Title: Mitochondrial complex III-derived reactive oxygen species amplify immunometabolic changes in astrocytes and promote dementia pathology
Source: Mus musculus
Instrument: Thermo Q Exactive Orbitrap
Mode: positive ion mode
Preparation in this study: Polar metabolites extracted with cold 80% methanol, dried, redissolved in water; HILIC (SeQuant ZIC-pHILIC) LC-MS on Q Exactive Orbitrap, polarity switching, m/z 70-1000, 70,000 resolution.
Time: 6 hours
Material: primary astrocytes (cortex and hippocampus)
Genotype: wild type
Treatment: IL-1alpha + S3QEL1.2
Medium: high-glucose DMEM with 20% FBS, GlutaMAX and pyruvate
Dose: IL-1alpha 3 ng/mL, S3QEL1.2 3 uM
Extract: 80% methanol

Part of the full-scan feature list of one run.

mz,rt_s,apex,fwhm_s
256.092,659,1.2e5,10
160.076,659,1.2e5,14
215.114,659,1.2e5,6
123.079,659,9.4e4,6
789.618,659,9.3e4,14
139.050,659,8.9e4,13
167.081,659,7.7e4,8
126.066,659,7.3e4,19
158.092,659,6.9e4,5
348.070,660,4.7e5,15
340.027,660,4.1e5,7
199.144,660,3.3e5,13
443.093,660,2.4e5,5
290.084,660,2.2e5,6
326.013,660,1.3e5,7
731.605,660,1.2e5,11
808.583,660,1.2e5,15
158.096,660,7.4e4,11
94.052,660,6.6e4,21
304.032,661,2.2e5,7
284.032,661,1.9e5,5
514.177,661,1.5e5,5
333.079,661,1.4e5,6
410.179,661,1.1e5,5
703.573,661,1.0e5,26
548.171,661,1.0e5,10
264.013,661,9.5e4,6
166.070,661,8.3e4,7
352.124,661,7.6e4,5
356.156,661,7.5e4,7
814.686,661,7.4e4,11
168.077,661,4.2e4,13
416.127,661,4.0e4,10
381.150,662,2.9e5,7
311.084,662,2.1e5,7
425.044,662,1.6e5,13
184.111,662,7.7e4,14
359.168,664,4.3e5,8
339.142,664,1.8e5,12
270.148,664,1.5e5,6
352.111,664,1.2e5,7
443.139,664,9.7e4,7
286.590,665,4.2e5,7
297.588,665,3.8e5,8
469.657,665,1.4e5,10
379.118,665,1.2e5,8
335.579,665,1.2e5,6
405.094,665,1.0e5,5
377.151,665,6.6e4,14
378.124,666,4.8e5,10
184.057,666,3.6e5,13
98.984,666,3.1e5,11
531.136,666,3.1e5,7
347.156,666,2.9e5,14
487.098,666,1.9e5,8
166.051,666,1.6e5,80
71.073,666,1.0e5,10
424.195,666,8.0e4,8
943.647,666,6.6e4,7
116.143,666,3.3e4,18
86.096,667,2.6e5,11
91.783,667,2.1e5,10
176.139,667,1.4e5,27
578.226,667,1.2e5,7
480.651,667,1.1e5,7
592.160,667,1.1e5,7
301.152,667,9.3e4,7
122.096,667,9.3e4,30
283.045,667,4.3e4,7
349.073,667,4.0e4,14
166.026,668,4.4e5,14
247.166,668,3.4e5,274
572.186,668,2.1e5,7
441.175,668,1.1e5,13
459.184,668,7.1e4,13
124.076,668,3.7e4,19
149.023,668,3.4e4,18
140.011,670,1.9e5,14
307.090,670,8.5e4,8
82.048,670,3.6e4,27
402.163,670,3.5e4,8
104.107,671,4.8e5,17
184.089,671,4.1e5,7
696.204,671,3.9e5,10
184.049,671,2.7e5,8
184.095,671,2.5e5,18
535.121,671,2.2e5,15
674.222,671,1.3e5,6
186.185,671,9.2e4,6
718.184,671,8.5e4,5
80.973,671,4.4e4,14
529.112,672,1.7e5,13
210.100,672,1.2e5,38
183.061,672,1.2e5,77
433.113,673,2.5e5,14
184.098,673,1.2e5,17
821.219,673,8.8e4,5
80.049,673,8.0e4,14
184.011,673,7.4e4,12
86.096,674,1.6e5,71
798.239,674,1.5e5,13
218.113,674,1.5e5,8
399.074,674,7.7e4,8
366.144,676,1.9e5,13
162.021,676,1.2e5,8
450.157,676,1.0e5,14
208.075,676,9.7e4,29
263.160,676,5.7e4,11
809.588,676,5.4e4,17
519.178,677,2.3e5,14
307.083,677,2.1e5,11
326.107,677,2.0e5,11
820.218,677,1.8e5,10
307.100,677,1.6e5,15
76.021,677,1.5e5,11
732.552,677,1.3e5,32
557.130,677,1.3e5,8
120.081,677,9.0e4,6
463.125,677,8.7e4,10
275.111,677,7.7e4,7
366.096,677,7.0e4,15
207.078,677,6.2e4,13
226.082,677,5.4e4,11
561.197,678,4.1e5,14
489.195,678,2.9e5,10
386.112,678,1.7e5,11
77.021,678,1.7e5,14
518.129,678,1.4e5,12
731.604,678,1.2e5,17
265.111,678,1.1e5,52
515.134,678,7.5e4,10
204.086,678,7.4e4,5
551.123,678,7.4e4,7
167.081,678,6.1e4,14
76.020,678,5.1e4,24
134.081,678,5.0e4,11
613.212,679,4.0e5,10
233.059,679,3.3e5,12
101.071,679,1.6e5,64
291.064,679,9.3e4,14
789.618,679,9.1e4,6
334.124,679,8.6e4,7
227.060,679,7.0e4,7
348.089,679,5.3e4,14
659.138,680,1.7e5,12
326.126,680,9.0e4,11
808.583,680,8.7e4,35
405.197,680,7.0e4,6
922.256,680,4.7e4,10
248.169,680,4.6e4,8
142.032,680,4.5e4,13
175.082,681,1.7e5,14
511.177,681,1.5e5,11
288.118,681,8.9e4,12
639.154,681,8.0e4,13
704.577,681,7.4e4,13
556.191,683,2.3e5,11
177.087,683,1.3e5,12
290.079,683,6.9e4,15
118.082,683,5.2e4,13
635.195,684,1.9e5,12
432.173,684,1.4e5,12
252.107,684,1.0e5,11
303.177,684,9.3e4,14
252.082,684,9.0e4,12
111.092,684,7.8e4,30
289.161,684,6.9e4,11
112.039,684,6.6e4,7
642.146,684,6.3e4,13
499.095,684,5.6e4,7
148.051,685,4.4e5,9
148.079,685,3.8e5,8
148.050,685,3.2e5,9
344.085,685,2.6e5,12
477.113,685,1.8e5,12
454.155,685,1.4e5,9
353.108,685,1.0e5,11
250.105,685,1.0e5,11
121.069,685,9.0e4,68
386.068,685,8.5e4,13
578.173,685,7.7e4,8
141.066,685,7.0e4,20
350.093,685,3.1e4,11
189.087,686,2.2e5,13
595.158,686,2.1e5,14
287.063,686,1.4e5,11
768.121,686,1.4e5,15
157.074,686,1.2e5,47
274.212,686,1.2e5,17
179.092,686,1.0e5,20
359.147,686,9.2e4,9
787.602,686,6.7e4,13
464.136,686,6.6e4,9
199.180,686,5.4e4,19
282.118,687,4.4e5,13
317.082,687,4.1e5,11
352.054,687,3.2e5,23
295.113,687,2.7e5,9
275.171,687,1.4e5,15
232.081,687,1.2e5,12
97.040,687,1.2e5,20
259.113,687,1.1e5,65
159.157,687,1.1e5,17
151.096,687,8.5e4,257
80.049,687,8.1e4,12
471.140,687,8.0e4,13
260.074,687,7.7e4,7
374.036,687,6.7e4,22
418.130,687,6.5e4,7
387.094,687,5.7e4,8
733.555,687,5.4e4,25
375.089,687,3.6e4,7
131.034,689,3.6e5,11
162.067,689,3.3e5,10
110.071,689,2.7e5,46
261.155,689,1.6e5,13
79.029,689,1.3e5,180
180.086,689,8.8e4,18
293.071,689,8.4e4,11
323.181,689,8.0e4,13
339.077,689,7.4e4,7
120.056,689,6.0e4,160
125.107,689,5.9e4,370
75.031,689,3.5e4,7
186.016,689,3.1e4,6
170.042,690,2.6e5,11
130.045,690,1.9e5,11
172.060,690,1.7e5,14
339.064,690,1.3e5,15
206.048,690,1.2e5,13
146.081,690,9.2e4,136
234.144,690,7.9e4,6
106.086,690,7.8e4,18
332.094,690,7.5e4,8
361.059,690,6.7e4,17
317.093,690,3.2e4,6
98.060,691,4.3e5,7
365.104,691,2.7e5,15
304.100,691,2.4e5,10
226.037,691,2.0e5,12
436.142,691,1.9e5,12
290.171,691,1.8e5,13
270.064,691,1.7e5,11
296.106,691,1.7e5,14
493.122,691,1.5e5,12
85.048,691,1.4e5,13
310.112,691,1.1e5,8
124.059,691,1.1e5,303
162.089,691,1.1e5,13
274.103,691,1.0e5,24
367.123,691,1.0e5,12
148.038,691,8.8e4,12
639.121,691,8.8e4,8
370.003,691,7.0e4,8
730.236,691,6.1e4,11
491.128,691,5.9e4,12
218.150,691,5.5e4,11
194.084,692,3.8e5,34
331.098,692,3.4e5,11
332.038,692,2.5e5,11
285.119,692,2.4e5,18
617.140,692,1.7e5,13
162.092,692,9.2e4,16
353.093,692,8.8e4,10
284.032,692,8.6e4,18
331.110,692,7.8e4,13
333.095,692,7.6e4,6
258.662,692,7.1e4,19
128.107,692,6.6e4,276
158.096,692,6.4e4,20
768.552,692,5.2e4,8
515.104,692,4.6e4,8
72.081,693,2.8e5,52
279.154,693,1.4e5,22
145.049,693,1.3e5,12
471.125,693,9.2e4,10
414.160,693,9.0e4,11
274.068,693,7.3e4,8
326.030,693,7.2e4,7
166.047,693,6.9e4,5
97.076,693,6.2e4,107
194.048,693,5.7e4,12
384.019,693,4.7e4,7
163.073,695,4.2e5,12
206.040,695,3.6e5,12
783.570,695,7.3e4,7
353.080,695,6.8e4,7
392.287,695,6.1e4,390
169.133,695,6.1e4,57
347.228,695,5.4e4,12
143.081,695,5.1e4,34
493.107,695,4.9e4,8
449.143,696,3.6e5,11
345.114,696,2.5e5,8
200.032,696,2.3e5,10
489.114,696,1.8e5,12
323.144,696,1.7e5,10
271.103,696,1.6e5,25
169.058,696,1.4e5,25
240.053,696,1.4e5,12
237.196,696,9.9e4,361
367.108,696,8.3e4,5
168.032,696,8.1e4,13
814.686,696,7.6e4,56
367.096,696,5.4e4,6
99.063,696,4.3e4,7
172.169,696,4.0e4,361
116.034,697,3.0e5,6
162.087,697,2.0e5,13
345.126,697,1.1e5,10
373.163,697,1.0e5,13
291.154,697,8.8e4,14
144.071,697,8.1e4,13
331.147,697,6.9e4,12
172.097,697,4.5e4,156
429.075,697,3.7e4,10
293.084,698,1.1e5,14
304.016,698,1.1e5,10
318.032,698,9.9e4,8
318.202,698,6.2e4,12
511.096,698,5.8e4,11
311.982,698,4.8e4,9
225.084,698,4.8e4,10
443.090,698,4.7e4,8
185.184,698,4.2e4,28
136.112,698,3.8e4,17
194.117,699,2.2e5,415
164.070,699,4.8e4,31
232.140,701,2.6e5,19
156.964,701,1.4e5,12
291.129,701,1.1e5,12
142.948,701,1.1e5,23
230.140,701,6.3e4,103
263.123,701,6.1e4,11
195.088,701,5.6e4,36
876.879,701,4.9e4,12
297.967,701,4.8e4,6
273.119,702,2.6e5,15
303.067,702,7.2e4,12
262.151,702,7.1e4,12
135.042,702,7.0e4,11
153.050,702,6.4e4,61
172.152,702,5.8e4,94
115.050,702,5.2e4,22
193.982,702,5.1e4,10
532.187,702,5.0e4,12
216.035,702,4.9e4,10
318.047,702,4.7e4,6
421.111,702,4.4e4,6
255.058,702,4.3e4,10
137.065,702,4.3e4,21
168.076,702,3.5e4,12
328.124,702,3.5e4,13
263.013,702,3.5e4,7
157.061,703,4.1e5,15
314.074,703,1.3e5,12
311.033,703,1.0e5,9
289.051,703,9.5e4,10
124.024,703,6.3e4,80
233.076,703,6.2e4,9
290.134,703,5.9e4,16
498.219,703,5.6e4,12
140.070,703,3.8e4,21
140.034,703,3.8e4,19
219.097,704,3.4e5,13
74.024,704,1.9e5,16
272.089,704,7.2e4,19
166.054,704,5.6e4,44
212.022,704,4.8e4,9
139.086,704,4.7e4,152
431.008,704,4.5e4,5
241.079,704,4.4e4,9
277.116,704,4.2e4,10
156.026,704,4.1e4,7
256.092,704,3.9e4,9
204.086,705,4.3e5,12
324.045,705,1.8e5,13
241.031,705,1.1e5,16
134.050,705,1.1e5,12
190.071,705,1.1e5,17
436.121,705,6.8e4,9
422.105,705,6.8e4,9
166.107,705,6.5e4,157
263.087,705,4.5e4,7
215.157,705,3.8e4,13
422.126,705,3.7e4,11
137.082,705,3.6e4,23
416.993,705,3.4e4,5
103.086,707,3.1e5,71
186.034,707,1.1e5,72
285.069,707,7.2e4,10
207.078,707,6.2e4,41
218.125,707,5.1e4,16
127.050,707,4.5e4,19
147.081,707,4.3e4,11
480.100,707,4.2e4,7
160.060,707,3.4e4,17
275.134,707,3.2e4,9
165.066,707,3.2e4,17
408.089,708,2.8e5,9
